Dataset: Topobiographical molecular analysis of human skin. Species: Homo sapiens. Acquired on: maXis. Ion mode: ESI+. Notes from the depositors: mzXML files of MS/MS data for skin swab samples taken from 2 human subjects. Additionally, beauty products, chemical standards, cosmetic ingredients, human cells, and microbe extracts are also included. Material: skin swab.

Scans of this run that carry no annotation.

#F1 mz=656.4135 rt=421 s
133.084:12 153.091:11 199.116:11 221.138:12 225.171:11 251.152:11 261.111:11 275.075:11 286.209:13 311.245:20 327.756:12 337.101:33 338.106:22 339.107:27 343.236:10 347.259:10 353.216:11 365.133:31 377.032:14 423.328:10 426.278:10 581.276:13 639.259:11 644.945:12 652.792:10 653.463:55 653.963:100 654.472:24

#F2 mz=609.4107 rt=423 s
102.071:53 105.032:37 117.093:30 127.142:24 133.085:48 163.072:88 191.176:26 215.116:28 221.112:65 255.151:33 264.269:28 307.262:24 365.139:42 377.206:27 395.361:58 396.366:29 447.386:30 502.150:25 508.312:27 522.212:27 562.346:24 596.813:28 600.915:100 601.429:37 601.933:37 603.388:48 603.903:36 607.419:45

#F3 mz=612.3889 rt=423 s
133.083:22 141.112:8 141.164:8 149.134:8 164.076:15 177.107:15 222.137:8 232.122:15 267.147:9 279.232:8 304.698:8 311.272:8 327.753:8 337.104:31 377.219:12 395.364:19 396.367:14 463.294:8 472.458:8 600.922:19 601.425:18 601.928:13 603.405:11 603.901:9 608.956:10 609.433:100 609.937:70 610.435:51

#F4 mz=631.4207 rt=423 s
163.079:6 189.018:4 261.109:23 262.112:5 287.084:5 337.101:8 338.108:5 409.124:37 410.130:8 507.193:10 508.200:9 629.234:100 631.428:9

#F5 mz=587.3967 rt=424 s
102.063:31 106.066:16 120.072:17 131.073:17 133.084:21 155.095:18 176.136:22 221.132:17 285.279:28 290.158:17 295.701:16 319.242:17 333.171:22 333.202:17 377.208:27 416.057:21 419.222:19 491.272:17 578.909:60 579.409:100 579.913:28 581.385:40 581.886:33 582.379:21 584.319:26 585.375:24 585.464:19 585.897:19

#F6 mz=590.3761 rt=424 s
122.063:11 133.081:16 134.085:10 175.089:10 177.138:11 188.107:9 221.140:17 307.261:9 317.706:10 327.706:9 331.992:9 337.106:20 359.197:9 395.249:9 408.251:11 416.211:10 421.243:9 481.303:9 483.267:9 545.417:10 578.906:19 579.411:35 579.908:14 581.395:20 581.880:10 587.423:70 587.919:100 588.427:85

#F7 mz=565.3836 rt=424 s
102.064:37 124.078:39 133.085:72 177.113:53 197.101:21 243.160:19 249.159:21 251.124:28 255.119:19 286.276:19 295.687:20 350.270:21 366.137:22 371.785:22 419.223:27 459.285:33 461.277:22 461.785:24 537.363:22 548.463:23 556.383:21 556.897:45 557.399:59 557.894:34 557.946:22 558.402:22 559.367:100 561.719:20

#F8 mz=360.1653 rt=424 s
105.031:25 163.073:100 164.076:11

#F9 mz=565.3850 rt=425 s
102.069:26 124.075:12 133.084:32 163.076:10 178.110:11 208.134:11 232.128:12 261.053:11 277.090:11 365.133:15 377.210:15 421.011:12 425.154:11 436.780:11 459.272:11 500.401:11 541.510:10 545.362:11 548.391:10 556.768:13 556.894:82 557.392:100 557.899:35 558.901:30 559.372:23 560.371:14

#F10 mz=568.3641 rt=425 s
118.091:7 133.084:10 144.074:7 197.151:7 221.139:7 243.154:7 268.934:7 331.243:7 337.107:10 347.303:7 371.785:12 440.307:8 458.778:21 472.276:7 486.266:8 544.702:7 548.509:7 556.896:43 556.946:12 557.396:23 558.395:9 559.380:20 559.874:10 560.385:15 565.268:7 565.409:54 565.911:100 566.411:34

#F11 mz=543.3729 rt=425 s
102.065:35 107.084:17 124.081:17 133.085:58 146.094:24 177.114:22 238.008:18 281.149:21 286.283:17 320.177:20 337.105:19 377.214:17 432.776:18 436.771:21 437.290:18 507.498:17 509.989:27 510.026:19 510.534:19 519.013:32 528.015:20 534.882:96 535.379:100 535.875:54 536.381:19 536.884:32 537.365:37 538.369:17

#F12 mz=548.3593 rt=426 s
111.117:5 122.060:4 135.084:4 177.108:11 178.118:4 221.137:4 234.073:4 265.163:7 329.298:4 337.103:7 377.212:7 439.250:4 450.769:5 510.754:6 525.285:5 528.140:4 536.904:4 537.360:18 537.856:9 538.368:9 540.909:4 544.905:5 545.338:7 545.874:100 546.376:72 548.351:35

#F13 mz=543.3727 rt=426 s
124.078:10 133.080:19 254.135:6 311.300:6 329.293:6 337.106:9 350.268:6 371.781:7 378.675:6 379.224:6 382.869:6 393.791:8 408.223:6 436.776:9 437.273:10 473.336:7 498.488:9 519.004:9 519.508:6 526.372:12 534.883:100 535.015:6 535.381:76 535.884:29 536.387:8 537.356:26 537.862:29 541.366:7

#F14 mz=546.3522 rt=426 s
133.086:18 144.071:7 177.108:11 195.210:7 199.127:7 211.122:8 230.151:8 241.048:7 265.236:7 327.749:7 333.186:8 337.104:18 338.103:9 377.212:11 419.247:7 529.369:9 534.877:65 535.038:8 535.385:18 535.882:11 536.389:8 537.363:41 537.859:25 538.362:13 543.394:100 543.901:84 544.401:52 544.508:8

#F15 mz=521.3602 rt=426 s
102.068:12 109.098:9 131.068:9 133.084:15 177.109:13 215.901:9 233.072:12 256.174:9 265.158:9 285.279:10 308.720:9 328.747:9 333.203:10 377.216:15 414.752:9 414.785:9 415.264:17 417.228:20 459.429:9 504.367:9 505.872:10 512.869:100 513.370:78 513.866:18 515.349:40 515.849:19 515.902:9 516.354:9

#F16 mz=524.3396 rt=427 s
122.058:7 133.084:17 177.086:7 177.111:10 265.157:10 276.156:12 285.271:9 306.238:9 329.308:7 331.180:9 352.761:8 406.244:7 414.762:17 417.236:11 421.241:7 512.871:44 513.372:55 513.870:24 514.376:10 515.345:26 515.848:29 516.347:8 516.847:12 521.211:20 521.383:63 521.884:100 522.221:11 522.387:35

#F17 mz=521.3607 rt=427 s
111.069:6 124.077:6 133.084:20 177.109:7 296.190:9 296.703:6 298.167:6 327.761:11 353.720:6 406.249:6 414.767:11 415.252:6 417.239:8 417.730:8 490.847:9 491.867:6 498.996:6 512.814:6 512.868:100 513.293:6 513.371:40 513.791:6 513.873:34 515.346:33 515.849:24 516.347:14 519.318:7 519.371:7

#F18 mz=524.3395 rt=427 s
125.097:6 133.083:30 177.110:14 199.121:11 221.141:10 227.163:9 232.131:11 241.252:11 287.178:7 320.679:6 328.261:7 371.797:7 415.259:6 417.237:9 491.356:6 500.516:7 512.868:64 513.370:41 513.871:15 515.346:58 515.847:18 516.347:10 521.209:18 521.383:81 521.883:100 522.213:12 522.382:26

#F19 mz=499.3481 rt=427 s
124.077:6 133.086:31 177.096:7 177.108:14 221.133:13 222.141:6 254.138:6 276.148:10 298.172:7 304.695:6 317.699:7 352.245:6 377.206:8 384.236:12 392.750:9 395.223:7 404.772:6 411.334:6 471.845:6 481.355:8 483.521:6 490.857:100 491.358:84 491.858:25 492.351:8 493.333:48 493.837:19 497.266:7

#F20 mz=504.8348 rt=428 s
102.065:8 133.082:23 152.111:7 177.109:7 221.138:7 254.145:14 276.158:11 298.166:11 307.254:11 308.224:9 316.389:9 333.190:14 371.249:8 377.213:9 395.225:10 406.748:7 429.276:9 474.300:9 479.825:14 493.335:73 493.834:69 494.338:27 501.365:10 501.847:100 502.346:94 502.851:43 503.279:11 503.328:13

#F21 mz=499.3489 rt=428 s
133.085:9 177.089:10 392.746:4 393.241:5 482.349:5 490.857:100 491.357:31 491.855:9 493.334:38 493.835:13 494.335:9

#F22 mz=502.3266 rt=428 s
102.065:13 124.080:7 133.082:12 177.113:18 210.112:7 243.145:11 285.276:7 307.251:7 331.163:8 384.236:11 384.732:13 392.748:16 395.222:16 483.840:7 490.854:57 491.355:79 491.852:47 492.360:16 493.333:67 493.835:32 494.336:16 499.370:100 499.868:67 500.369:40 500.463:8

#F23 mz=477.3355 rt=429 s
102.067:6 105.032:6 125.097:6 133.085:17 172.115:6 177.110:12 243.149:10 254.135:7 276.156:8 285.271:7 309.192:9 333.182:12 362.222:8 370.733:8 371.240:7 373.207:13 373.706:8 393.795:6 441.314:7 460.831:9 468.841:100 468.962:12 469.344:66 469.844:20 470.350:10 471.320:77 471.823:28 472.322:12

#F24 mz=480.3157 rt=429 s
133.084:18 141.114:8 177.110:10 199.124:7 223.058:8 232.126:12 265.164:10 309.183:10 330.236:9 330.303:8 352.256:9 370.730:21 371.231:12 373.707:9 384.231:10 399.271:9 446.831:9 468.844:100 469.343:56 469.845:29 470.345:11 471.318:73 471.820:52 472.325:24 477.356:45 477.411:9 477.856:73 478.356:25

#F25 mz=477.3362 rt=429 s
133.086:13 177.112:6 265.160:5 285.277:9 295.688:5 327.758:4 350.270:5 362.221:7 370.736:7 371.231:6 373.212:4 375.194:5 460.328:11 460.834:8 468.843:100 469.345:50 469.843:19 470.342:6 471.319:62 471.820:30 472.320:8

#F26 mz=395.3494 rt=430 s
91.053:30 105.068:96 107.087:28 115.053:32 117.067:49 121.095:35 123.115:32 125.128:38 131.084:36 133.099:30 145.098:100 146.104:40 147.116:68 157.099:41 159.114:71 161.130:30 174.132:32 177.084:32 229.190:33 231.208:41 241.197:33 247.242:29 255.206:32 269.224:30 275.270:32 276.274:27 289.286:49 297.258:27

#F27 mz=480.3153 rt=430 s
131.066:9 133.084:24 135.099:16 166.086:15 177.112:12 217.105:12 221.138:17 232.128:12 286.282:11 289.162:21 306.241:9 333.189:10 362.713:16 370.737:16 373.216:25 373.712:14 427.297:11 465.378:12 468.841:59 469.344:85 469.849:26 471.321:100 471.768:10 471.829:67 472.323:12 477.358:55 477.861:60 478.356:22

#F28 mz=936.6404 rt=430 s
91.053:57 115.073:62 133.082:48 144.058:60 149.061:60 165.994:48 177.109:50 183.119:50 265.157:43 272.184:50 306.997:50 365.160:50 373.193:60 405.140:55 447.280:50 579.403:48 611.488:48 620.939:45 637.948:50 743.363:48 744.664:50 880.342:45 912.208:45 919.647:100

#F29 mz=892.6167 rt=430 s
117.089:39 119.083:41 133.081:63 177.108:46 190.122:37 265.155:39 327.199:39 330.300:44 353.214:61 382.966:36 420.954:39 427.210:58 521.254:36 562.129:37 594.445:36 652.365:36 780.286:36 797.839:42 815.995:42 821.690:36 825.502:36 848.324:36 875.535:42 875.641:75 876.632:100 877.629:64 888.140:41 889.966:37

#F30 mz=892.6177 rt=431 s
117.085:17 133.083:41 161.120:14 175.101:14 177.109:44 178.113:16 241.248:16 247.098:16 254.967:16 337.109:20 353.186:15 365.130:22 381.244:20 395.229:14 397.243:23 457.982:15 473.997:15 503.898:15 543.228:15 575.471:15 609.356:17 612.452:14 679.448:14 852.150:15 875.627:100 876.633:25 877.628:20 889.521:16

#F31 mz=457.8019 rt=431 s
102.061:7 117.089:10 133.083:13 141.109:11 177.109:14 232.130:10 241.258:12 254.140:9 285.275:11 333.186:8 340.201:13 348.720:11 349.223:9 351.195:26 351.697:17 377.214:9 438.817:9 439.353:9 446.830:48 447.330:48 447.838:25 449.306:100 449.809:40 450.313:16 450.807:15 455.346:24 455.844:15 456.186:8

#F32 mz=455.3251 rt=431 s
102.066:7 133.085:21 230.160:7 243.148:9 252.171:7 285.274:9 295.695:6 321.185:6 325.284:9 328.264:7 340.207:21 341.228:6 348.721:19 351.198:11 360.211:6 377.217:7 393.799:11 421.232:8 427.296:8 438.324:6 446.828:100 447.330:63 447.831:15 449.308:66 449.760:6 449.810:36 450.306:10 453.329:6

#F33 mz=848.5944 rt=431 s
111.117:16 117.095:17 133.084:37 142.934:14 163.071:16 175.106:14 177.108:24 206.017:18 210.124:18 245.065:16 265.162:21 267.170:16 295.181:15 309.180:16 329.306:24 419.385:18 461.400:15 462.392:20 485.288:27 489.845:15 547.299:16 563.954:16 611.449:15 725.893:15 808.008:23 831.605:100 832.606:47 833.609:26

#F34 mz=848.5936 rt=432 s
97.101:24 113.058:13 117.090:19 133.083:21 177.108:29 221.136:23 226.169:13 228.170:13 255.094:13 265.159:19 277.173:12 285.273:21 295.175:12 309.188:37 311.233:15 329.302:26 344.884:14 353.220:12 365.118:14 416.873:16 524.413:12 530.289:13 564.115:16 636.384:12 831.602:100 832.606:80 833.610:24 833.656:16

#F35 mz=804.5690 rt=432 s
103.052:18 111.117:18 131.066:16 133.081:18 135.098:19 175.101:34 177.113:29 219.126:16 221.135:31 225.082:16 241.199:19 241.248:24 253.081:16 265.167:19 285.278:17 329.303:17 337.103:27 353.215:19 361.299:20 418.177:19 467.988:20 592.363:18 628.497:19 761.002:18 787.581:95 788.460:17 788.578:100 789.588:26

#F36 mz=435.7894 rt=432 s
122.065:8 124.076:8 177.111:10 188.103:8 221.139:8 232.124:9 277.094:8 305.747:8 318.193:16 318.695:8 329.184:18 329.685:14 330.187:8 330.740:12 336.266:8 351.249:8 352.247:8 391.243:8 403.121:8 416.305:12 424.817:63 425.319:20 425.813:25 427.294:100 427.797:39 432.275:8 433.252:12 433.329:13

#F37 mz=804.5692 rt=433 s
117.088:16 131.067:14 133.084:46 134.091:8 177.112:15 187.080:8 205.143:8 221.136:12 265.165:11 285.276:26 309.191:9 329.305:22 330.312:12 337.107:18 353.218:15 365.133:19 376.180:9 412.767:8 429.453:8 437.233:9 500.249:10 529.333:16 549.413:8 657.698:8 787.577:100 788.575:43 789.580:22 790.585:11

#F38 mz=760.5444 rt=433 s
106.034:19 131.073:23 133.083:45 139.111:15 161.112:15 177.110:29 199.124:16 203.128:15 219.114:16 221.135:16 242.262:16 265.160:27 277.223:17 283.923:15 285.278:28 309.196:24 353.216:21 365.135:20 372.227:17 407.247:16 412.444:21 441.270:18 450.887:16 529.319:28 547.329:23 743.555:100 744.553:40 757.396:18

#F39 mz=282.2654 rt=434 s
95.083:31 97.099:22 100.077:37 111.080:28 111.116:24 114.090:48 123.116:28 125.134:18 128.104:32 135.116:19 139.110:28 143.142:21 149.133:40 150.023:26 153.124:56 163.147:27 177.160:28 191.174:18 193.155:17 198.182:28 209.184:22 226.221:31 240.230:17 240.267:23 247.240:100 248.246:33 265.251:42 266.255:31

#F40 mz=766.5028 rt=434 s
134.083:13 159.002:11 159.147:12 176.136:12 179.107:11 190.119:11 221.133:11 243.120:17 264.230:13 267.173:13 273.160:12 304.261:12 336.875:12 338.099:11 365.134:27 381.124:13 437.034:12 440.699:11 449.294:21 450.743:11 543.006:15 569.331:13 658.458:12 746.551:14 761.566:11 762.581:100 763.585:12 763.697:14

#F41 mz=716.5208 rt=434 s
133.083:36 134.090:11 141.154:9 155.095:13 177.111:24 205.142:10 221.135:21 222.144:9 241.255:17 245.074:11 258.170:11 265.157:11 285.274:34 309.194:17 337.112:11 353.216:9 377.195:17 397.236:15 400.909:10 503.306:12 504.313:10 528.355:11 568.444:17 611.455:10 666.164:12 699.522:93 700.526:100 701.533:25

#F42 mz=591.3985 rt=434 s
107.045:7 175.112:6 365.138:5 411.359:100 412.363:32 413.368:12 429.370:8 430.375:6

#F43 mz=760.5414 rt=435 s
123.119:24 127.151:26 133.086:47 135.082:29 166.124:31 177.113:36 215.142:31 219.109:24 221.140:50 243.152:27 254.133:26 267.169:26 269.208:26 283.169:26 291.222:27 299.106:24 309.192:26 365.134:26 383.737:29 435.092:27 441.269:42 449.290:37 479.407:26 699.547:29 728.236:24 728.520:24 743.549:100 744.556:37

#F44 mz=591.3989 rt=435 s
95.082:6 107.045:6 131.084:6 133.068:9 133.104:9 135.117:7 147.119:7 159.117:7 199.147:7 243.179:6 249.159:6 253.195:6 271.198:11 293.214:7 317.167:6 323.262:6 357.184:8 365.139:10 393.340:5 401.216:6 411.359:100 412.366:21 428.354:7 429.377:15 478.280:6 573.410:5 588.431:13 589.443:13

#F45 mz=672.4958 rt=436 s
117.090:12 131.067:6 133.084:8 135.100:6 158.997:6 163.074:21 177.110:18 178.116:10 221.136:17 239.147:9 241.252:12 265.163:13 285.275:17 286.285:6 286.966:7 309.186:11 315.111:7 327.200:7 329.300:12 343.157:7 436.440:7 441.264:9 459.275:10 655.496:100 656.501:49 657.506:7 658.497:8 669.409:9

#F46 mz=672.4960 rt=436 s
105.032:4 117.088:5 133.085:18 161.114:6 177.109:19 221.134:6 241.252:4 265.164:9 285.277:16 286.276:7 309.187:7 329.304:22 330.308:6 353.217:8 373.333:5 397.240:7 441.272:5 459.278:12 523.421:4 567.441:5 611.470:6 655.496:100 656.501:44 657.504:13

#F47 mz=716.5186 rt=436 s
105.037:16 108.083:20 133.083:29 146.110:20 157.137:15 161.115:16 173.157:20 177.109:16 197.221:18 213.158:18 221.134:20 237.058:16 265.065:19 283.254:18 286.939:16 329.295:17 337.099:32 426.125:17 472.709:17 479.392:30 479.437:16 500.574:17 587.418:16 606.915:17 651.487:16 667.483:17 699.524:96 700.530:100

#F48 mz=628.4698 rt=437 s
116.080:10 118.093:7 121.100:7 133.085:23 144.985:10 172.984:9 177.111:19 221.135:19 241.244:16 261.111:8 265.164:18 267.165:9 269.224:9 283.172:18 285.277:18 288.288:8 297.173:8 329.301:21 330.321:10 397.251:13 415.252:23 435.373:8 445.256:11 479.400:12 611.470:100 612.479:71 613.464:17 626.395:18

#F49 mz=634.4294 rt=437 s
149.025:19 166.122:23 178.995:18 240.937:22 293.132:18 295.144:24 321.235:18 322.112:19 325.195:22 337.103:100 338.109:31 365.134:36 366.137:36 413.268:19 416.248:25 417.259:32 418.279:19 437.155:20 445.092:19 573.313:19 613.455:17 613.491:15 614.460:27 616.400:20 630.498:17 631.430:12 632.414:13 632.495:12

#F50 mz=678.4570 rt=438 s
337.103:64 338.107:11 365.134:100 366.137:27 367.138:5

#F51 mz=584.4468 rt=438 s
133.084:11 177.108:8 221.136:12 241.244:4 285.278:12 286.283:4 309.184:5 327.200:6 329.302:13 353.215:6 371.225:19 372.227:6 523.418:5 567.446:100 568.446:38 569.447:10
